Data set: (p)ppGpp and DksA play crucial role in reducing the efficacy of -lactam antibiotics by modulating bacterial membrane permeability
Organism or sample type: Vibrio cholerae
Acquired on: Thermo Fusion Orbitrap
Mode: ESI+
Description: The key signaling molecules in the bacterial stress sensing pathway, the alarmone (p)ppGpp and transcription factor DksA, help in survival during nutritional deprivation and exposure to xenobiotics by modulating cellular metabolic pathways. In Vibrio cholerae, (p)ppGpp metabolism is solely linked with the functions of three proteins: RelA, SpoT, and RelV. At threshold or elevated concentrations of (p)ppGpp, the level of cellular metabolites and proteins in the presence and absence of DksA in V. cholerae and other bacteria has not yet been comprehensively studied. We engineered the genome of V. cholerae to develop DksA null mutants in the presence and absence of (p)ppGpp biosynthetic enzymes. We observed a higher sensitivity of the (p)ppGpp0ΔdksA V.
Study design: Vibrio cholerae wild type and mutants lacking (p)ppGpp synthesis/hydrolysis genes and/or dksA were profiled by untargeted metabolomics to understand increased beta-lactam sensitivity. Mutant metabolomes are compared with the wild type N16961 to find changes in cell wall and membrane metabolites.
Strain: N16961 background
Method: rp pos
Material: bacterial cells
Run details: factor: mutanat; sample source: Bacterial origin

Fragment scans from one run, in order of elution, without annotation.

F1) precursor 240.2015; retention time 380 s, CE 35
strong (>30%): 240.202 237.239 198.835 195.084 160.801 120.065 89.028 65.989 59.958

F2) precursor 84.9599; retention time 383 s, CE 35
strong (>30%): 75.459 70.930 68.385 65.758 52.542 52.305 52.041 51.972

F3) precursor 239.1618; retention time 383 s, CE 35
strong (>30%): 239.163 225.062 73.047 57.070 53.957
medium (5-30%): 173.196 120.913 97.107 89.940 88.907

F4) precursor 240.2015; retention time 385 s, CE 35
strong (>30%): 240.203 173.547 142.245 128.500 110.600 87.755 70.585 69.907 69.652 61.468

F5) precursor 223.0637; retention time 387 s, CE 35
strong (>30%): 223.064 209.012 73.047
medium (5-30%): 204.186 149.024 135.951 121.102 97.058 63.965 54.070

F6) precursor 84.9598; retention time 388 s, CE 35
strong (>30%): 65.740 62.467 62.351 61.046 61.011

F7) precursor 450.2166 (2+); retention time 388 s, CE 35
strong (>30%): 120.081
medium (5-30%): 638.317 450.218 441.706 408.226 262.119 217.098 129.103 121.085 84.081

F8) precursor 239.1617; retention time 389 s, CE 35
strong (>30%): 239.163
medium (5-30%): 237.285 176.901 120.099 91.969 91.058 73.047

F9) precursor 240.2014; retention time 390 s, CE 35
strong (>30%): 173.547 133.797 84.701 70.665

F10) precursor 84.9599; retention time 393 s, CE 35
strong (>30%): 79.288 73.394 67.169 66.060 53.095 50.998

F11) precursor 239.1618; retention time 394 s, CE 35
strong (>30%): 239.162
medium (5-30%): 214.894 103.051 91.058 73.047

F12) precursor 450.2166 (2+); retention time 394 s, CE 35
strong (>30%): 129.103 120.081
medium (5-30%): 520.356 468.769 281.010 217.996 203.751 145.243 136.518 76.159

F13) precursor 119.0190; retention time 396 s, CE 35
strong (>30%): 105.879 91.055 69.070 59.049

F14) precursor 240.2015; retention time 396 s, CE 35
strong (>30%): 240.201 133.018 118.950 66.880 64.009

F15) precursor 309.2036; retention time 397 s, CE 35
strong (>30%): 309.205
medium (5-30%): 278.304 247.942 195.850 186.880 182.205 158.892 150.861 122.839 89.943

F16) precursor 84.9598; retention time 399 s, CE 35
strong (>30%): 82.018 79.973 72.036 70.105 65.036 59.930 56.965 52.066 52.008 51.972

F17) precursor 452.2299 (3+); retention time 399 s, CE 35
strong (>30%): 446.563 374.184 156.077 129.103 110.072 86.097 84.081 70.066
medium (5-30%): 588.281 343.170

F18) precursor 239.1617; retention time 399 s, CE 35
strong (>30%): 239.162 57.070

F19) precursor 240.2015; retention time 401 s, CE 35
strong (>30%): 240.202 97.862 94.020 66.890 62.983 55.946

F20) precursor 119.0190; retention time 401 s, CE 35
strong (>30%): 91.055 72.045 70.964 52.016

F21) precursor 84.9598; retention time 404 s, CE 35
strong (>30%): 76.027 66.777 63.952 61.897 56.778 56.695 50.715

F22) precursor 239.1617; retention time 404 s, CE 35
strong (>30%): 239.162
medium (5-30%): 206.852 133.052 73.047 64.027

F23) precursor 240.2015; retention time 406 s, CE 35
strong (>30%): 240.202 236.282 207.096 201.960 110.077

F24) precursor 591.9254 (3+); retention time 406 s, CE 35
strong (>30%): 619.279 586.253 488.237 245.114 226.120 129.102 110.072 104.053 72.081 70.065

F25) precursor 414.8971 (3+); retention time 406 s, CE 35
strong (>30%): 556.823 500.283 499.780 217.138 172.116 129.103 116.071 104.053 86.097 70.065

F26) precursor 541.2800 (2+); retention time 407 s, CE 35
strong (>30%): 541.281 247.145 219.150 129.103 120.081 72.081
medium (5-30%): 835.418 532.276 420.210 186.124

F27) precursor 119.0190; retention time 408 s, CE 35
strong (>30%): 104.637 91.055 67.335 66.930 50.063

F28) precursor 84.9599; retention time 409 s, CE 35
strong (>30%): 79.543 65.423 63.574 62.264 59.463

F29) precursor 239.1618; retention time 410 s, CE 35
strong (>30%): 239.163
medium (5-30%): 113.016 109.051 95.086 84.972 81.904 63.965 63.936

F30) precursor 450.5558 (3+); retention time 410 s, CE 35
strong (>30%): 626.300 625.798 552.263 156.077 120.081 72.081
medium (5-30%): 552.765 219.150 110.071 86.097

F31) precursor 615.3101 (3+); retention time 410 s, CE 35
strong (>30%): 609.971 609.640 609.306 173.536 149.999 86.097
medium (5-30%): 150.007 72.604 62.826 52.071

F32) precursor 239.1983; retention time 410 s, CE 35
strong (>30%): 239.199
medium (5-30%): 142.860 91.058 77.972 75.010

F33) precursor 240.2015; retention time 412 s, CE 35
strong (>30%): 240.203 173.549
medium (5-30%): 164.405 117.913 66.281 59.811

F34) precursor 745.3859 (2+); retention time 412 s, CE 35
strong (>30%): 745.392 247.145 219.150 149.990 149.973 120.081 86.097
medium (5-30%): 628.344 378.421 292.821

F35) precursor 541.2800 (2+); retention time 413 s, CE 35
strong (>30%): 877.197 716.325 541.288 420.214 219.150 171.945 141.562 129.102 120.081 72.081

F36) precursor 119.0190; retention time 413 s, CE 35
strong (>30%): 92.671 91.055 88.257 75.927 70.524 68.159 64.016 58.711

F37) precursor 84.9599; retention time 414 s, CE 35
strong (>30%): 79.898 74.320 70.478

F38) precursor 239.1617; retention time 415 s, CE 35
strong (>30%): 239.163
medium (5-30%): 208.790 156.863 139.114 129.092 73.047

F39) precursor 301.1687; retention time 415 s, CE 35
strong (>30%): 301.170 149.995 149.977 84.960
medium (5-30%): 223.276 215.133 171.165 150.012 112.079 56.965

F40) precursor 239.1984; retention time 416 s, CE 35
strong (>30%): 239.199
medium (5-30%): 209.022 91.058 84.062 79.992 73.047

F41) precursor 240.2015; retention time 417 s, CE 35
strong (>30%): 240.202 218.716 150.513 149.019 146.898 99.625 91.774 68.482 68.480 63.112

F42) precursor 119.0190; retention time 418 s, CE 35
strong (>30%): 114.296 106.832 106.778 93.910 91.055 79.230 69.363 68.814 68.712 59.640

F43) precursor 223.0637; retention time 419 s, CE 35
strong (>30%): 209.012 149.024 73.047 50.901
medium (5-30%): 125.096 89.980 67.075

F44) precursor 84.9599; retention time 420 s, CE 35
strong (>30%): 76.671 62.710 62.159 61.322 60.230 58.533 56.135 53.112

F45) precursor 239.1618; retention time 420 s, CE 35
strong (>30%): 239.163 126.019 125.015
medium (5-30%): 93.079 89.089

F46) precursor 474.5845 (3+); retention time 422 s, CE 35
strong (>30%): 603.839 603.338 459.269 217.083 189.088 129.103 126.055 84.081
medium (5-30%): 154.050 86.097

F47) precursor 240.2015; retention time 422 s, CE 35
strong (>30%): 240.203 208.612 202.537 127.013 123.552
medium (5-30%): 178.345 133.917 90.559 58.786 52.307

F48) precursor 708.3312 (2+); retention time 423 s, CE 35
strong (>30%): 708.334 173.551 156.077 86.097
medium (5-30%): 608.277 173.568 173.559 173.529 110.072 101.071

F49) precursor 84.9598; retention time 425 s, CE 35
strong (>30%): 81.256 76.628 74.570 69.725 67.811 62.011 58.681 57.298 50.937

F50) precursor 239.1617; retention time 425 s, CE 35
strong (>30%): 239.163 73.047
medium (5-30%): 110.921 108.993 103.059 91.090

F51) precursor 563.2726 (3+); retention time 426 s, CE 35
strong (>30%): 722.372 666.331 665.830 609.288 358.162 245.077 217.083 86.097 70.065
medium (5-30%): 480.246

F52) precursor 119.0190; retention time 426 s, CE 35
strong (>30%): 86.993 86.911 69.070 65.029 51.961

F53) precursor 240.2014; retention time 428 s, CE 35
strong (>30%): 240.202 197.778 165.824 152.898 108.077 52.000

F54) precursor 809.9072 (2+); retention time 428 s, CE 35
strong (>30%): 968.908 809.916 658.193 420.658 277.119 249.124 119.606 82.181 75.260 72.081

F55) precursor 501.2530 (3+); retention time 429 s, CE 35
strong (>30%): 233.165 156.077 120.081 110.072 86.097 84.081 70.066
medium (5-30%): 621.301 495.583 129.103

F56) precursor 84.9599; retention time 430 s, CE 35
strong (>30%): 61.933 58.675 57.388 51.655

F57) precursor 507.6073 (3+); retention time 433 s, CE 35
strong (>30%): 667.859 129.103 72.081
medium (5-30%): 711.877 711.376 668.362 659.350 459.269 159.114 84.081

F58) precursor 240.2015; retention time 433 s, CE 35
strong (>30%): 240.202 82.074 71.008 66.924

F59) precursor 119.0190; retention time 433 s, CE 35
strong (>30%): 105.004 91.055 72.081 63.008

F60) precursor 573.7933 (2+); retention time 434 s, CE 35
strong (>30%): 573.797 166.087 129.103 120.081 86.097 72.081
medium (5-30%): 491.257 459.199 242.188 70.065

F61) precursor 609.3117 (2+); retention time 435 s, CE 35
strong (>30%): 120.081
medium (5-30%): 918.685 609.315 256.216 237.124 173.546 159.673 75.814 72.081 70.024

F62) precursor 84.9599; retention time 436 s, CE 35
strong (>30%): 78.830 73.155 69.932 66.099 66.024 55.589

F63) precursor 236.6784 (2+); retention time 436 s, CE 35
strong (>30%): 129.103 86.097 84.081
medium (5-30%): 359.267 228.171 223.065 91.058 73.047 72.081 69.070

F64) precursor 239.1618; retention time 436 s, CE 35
strong (>30%): 239.163 225.061 192.100 157.878 90.119 81.070 77.877 73.047 57.070

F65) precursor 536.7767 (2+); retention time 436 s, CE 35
strong (>30%): 536.779 169.098 86.097 70.066
medium (5-30%): 791.372 720.336 474.267 398.499 183.149 173.547

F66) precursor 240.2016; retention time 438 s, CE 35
strong (>30%): 240.202 209.140 182.838 176.096 125.929 108.864 107.123 89.095

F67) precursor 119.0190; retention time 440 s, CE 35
strong (>30%): 96.000 90.996 71.950 54.967

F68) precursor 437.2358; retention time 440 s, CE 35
strong (>30%): 437.237
medium (5-30%): 434.954 421.703 240.104 149.999 149.982 149.964 110.071 86.097 80.948

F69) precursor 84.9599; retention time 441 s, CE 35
strong (>30%): 78.844 69.845 62.297 60.381 56.965 51.879 51.245 50.004

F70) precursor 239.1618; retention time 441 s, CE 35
strong (>30%): 239.163
medium (5-30%): 179.909 114.117

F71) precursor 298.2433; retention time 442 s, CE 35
strong (>30%): 298.245
medium (5-30%): 260.080 245.154 150.002 149.993 149.976 111.909 64.029 63.070

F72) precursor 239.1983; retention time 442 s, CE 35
strong (>30%): 239.199
medium (5-30%): 190.980

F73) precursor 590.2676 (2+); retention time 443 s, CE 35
strong (>30%): 166.087 120.081 86.097 72.081
medium (5-30%): 458.195 449.682 444.211 187.108 101.071 84.045

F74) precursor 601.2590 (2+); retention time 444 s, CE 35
strong (>30%): 601.257 120.081 86.097 72.081
medium (5-30%): 518.721 504.724 502.116 173.535 166.087 160.552

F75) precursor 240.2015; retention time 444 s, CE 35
strong (>30%): 240.202 173.549 172.685 169.084 158.687 121.322 96.926 82.613 73.187 53.663

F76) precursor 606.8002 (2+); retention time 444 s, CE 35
strong (>30%): 606.803 247.145 219.150 173.535 129.103 120.081 72.081
medium (5-30%): 186.124 150.058 149.998

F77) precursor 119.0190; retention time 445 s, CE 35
strong (>30%): 104.942 99.996 95.693 70.871 69.070 68.634 65.262 60.846

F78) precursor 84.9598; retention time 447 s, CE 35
strong (>30%): 78.268 77.501 54.158

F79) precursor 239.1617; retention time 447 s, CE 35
strong (>30%): 239.162 57.070
medium (5-30%): 53.991

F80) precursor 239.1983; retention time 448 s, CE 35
strong (>30%): 239.199
medium (5-30%): 191.934 89.895 51.069

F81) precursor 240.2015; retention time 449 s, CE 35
strong (>30%): 240.202 237.346 188.694 148.395 147.501 113.965 77.685 56.451 52.446 51.882

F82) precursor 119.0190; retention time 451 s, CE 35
strong (>30%): 114.721 109.860 108.334 106.483 106.400 91.055 82.261 72.045 61.538 52.221

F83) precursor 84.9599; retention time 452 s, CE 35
strong (>30%): 73.454 61.802

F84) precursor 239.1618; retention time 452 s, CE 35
strong (>30%): 239.163
medium (5-30%): 150.881 112.960 93.070

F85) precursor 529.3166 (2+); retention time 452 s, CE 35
strong (>30%): 213.160 185.165 173.535 129.103 86.097 72.081
medium (5-30%): 845.468 746.408 476.797 186.124

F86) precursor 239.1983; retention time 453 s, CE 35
strong (>30%): 239.199
medium (5-30%): 209.211 91.058

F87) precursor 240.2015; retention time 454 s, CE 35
strong (>30%): 240.202 226.175 86.937 61.939

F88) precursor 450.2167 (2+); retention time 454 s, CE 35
strong (>30%): 223.109 166.087 149.990 129.103 120.081 84.081
medium (5-30%): 656.344 433.190 102.055 86.097

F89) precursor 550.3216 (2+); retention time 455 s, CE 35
strong (>30%): 213.160 185.165 86.097 72.081
medium (5-30%): 887.485 788.417 675.333 560.306 550.323 312.229

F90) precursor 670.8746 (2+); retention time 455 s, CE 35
strong (>30%): 670.878 313.187 199.145 171.150 129.103 72.081
medium (5-30%): 672.395 412.257 214.119 186.124

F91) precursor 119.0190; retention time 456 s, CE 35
strong (>30%): 91.054 79.055 72.081 59.068

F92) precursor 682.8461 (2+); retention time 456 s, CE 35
strong (>30%): 1287.062 682.852 233.166 129.103 120.081
medium (5-30%): 773.390 540.326 380.531 261.161 214.972

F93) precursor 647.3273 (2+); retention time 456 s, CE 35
strong (>30%): 894.434 647.328 348.161 233.166 129.103 120.081 86.097 84.081 72.081 70.065

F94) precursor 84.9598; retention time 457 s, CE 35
strong (>30%): 78.256 73.573 73.301 66.893 59.116 53.972 53.744

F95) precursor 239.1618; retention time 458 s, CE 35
strong (>30%): 239.162
medium (5-30%): 198.968 198.789 176.080 111.150 98.957 83.922 69.070 56.006 52.949

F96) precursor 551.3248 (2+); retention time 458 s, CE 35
strong (>30%): 213.160 185.165 86.097 72.081
medium (5-30%): 676.337 312.229 186.169 147.113 129.103 70.065

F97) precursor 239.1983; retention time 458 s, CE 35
strong (>30%): 239.199
medium (5-30%): 191.815 169.208 163.158 57.029

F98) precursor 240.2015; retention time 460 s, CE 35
strong (>30%): 240.202 224.603 173.547 166.841 155.258 140.298 117.819 105.153 90.365 80.531

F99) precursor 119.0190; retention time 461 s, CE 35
strong (>30%): 98.956 97.063 94.115 88.076 86.993 72.081

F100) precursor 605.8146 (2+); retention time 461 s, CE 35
strong (>30%): 767.424 540.296 539.789 444.211 248.088 173.536 169.134 120.081 110.072 70.065

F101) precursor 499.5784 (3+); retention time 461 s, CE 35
strong (>30%): 626.300 625.798 219.150 120.081
medium (5-30%): 247.145 173.536 156.077 110.072 86.097 72.081

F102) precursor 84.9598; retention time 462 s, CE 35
strong (>30%): 73.346 71.625 67.162 66.927 63.586 63.265 59.233 50.431

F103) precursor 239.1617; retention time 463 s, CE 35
strong (>30%): 239.163
medium (5-30%): 187.006 136.956 87.997 57.070 53.962

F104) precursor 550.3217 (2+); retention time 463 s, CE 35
strong (>30%): 814.304 803.485 708.289 513.814 213.160 185.165 167.180 86.097 72.081 52.610

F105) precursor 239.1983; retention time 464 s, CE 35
strong (>30%): 239.199
medium (5-30%): 158.149 95.086 87.994 69.070

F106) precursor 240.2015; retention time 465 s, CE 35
strong (>30%): 240.202 218.804 64.901 56.910 53.965

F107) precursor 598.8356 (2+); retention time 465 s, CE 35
strong (>30%): 659.313 598.839 447.231 211.145 183.149 86.097 70.065
medium (5-30%): 407.266 324.230 113.557

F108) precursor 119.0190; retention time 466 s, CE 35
strong (>30%): 86.993 82.912 75.583 60.816 56.211 55.603 55.166 53.140 52.727 51.721

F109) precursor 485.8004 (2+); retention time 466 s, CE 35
strong (>30%): 758.443 213.160 185.165 129.103 86.097 72.081
medium (5-30%): 659.376 485.803 310.449 186.124

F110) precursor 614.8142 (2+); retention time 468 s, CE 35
strong (>30%): 614.817 219.150 120.081
medium (5-30%): 247.145 186.124 173.558 173.551 173.529 129.103 72.081

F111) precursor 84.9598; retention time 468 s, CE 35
strong (>30%): 80.639 79.873 69.938 68.547 50.600

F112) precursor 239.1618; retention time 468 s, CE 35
strong (>30%): 239.162
medium (5-30%): 212.167 153.153 99.051 61.896

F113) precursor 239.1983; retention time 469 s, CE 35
strong (>30%): 239.199
medium (5-30%): 213.909 200.760 105.053 99.056 95.086 85.041

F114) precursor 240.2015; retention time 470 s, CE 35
strong (>30%): 240.202 194.933 108.891 52.083

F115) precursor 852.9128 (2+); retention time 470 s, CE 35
strong (>30%): 1621.182 1576.032 694.336 187.071 173.536 169.134 150.012 149.995 120.081 70.065

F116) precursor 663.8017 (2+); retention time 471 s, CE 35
strong (>30%): 166.087 120.081 72.081
medium (5-30%): 804.202 531.729 523.217 233.166 187.108 86.097 84.045

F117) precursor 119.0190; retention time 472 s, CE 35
strong (>30%): 87.081 76.876 72.081 66.964

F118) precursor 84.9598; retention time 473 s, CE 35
strong (>30%): 79.881 66.164 57.022
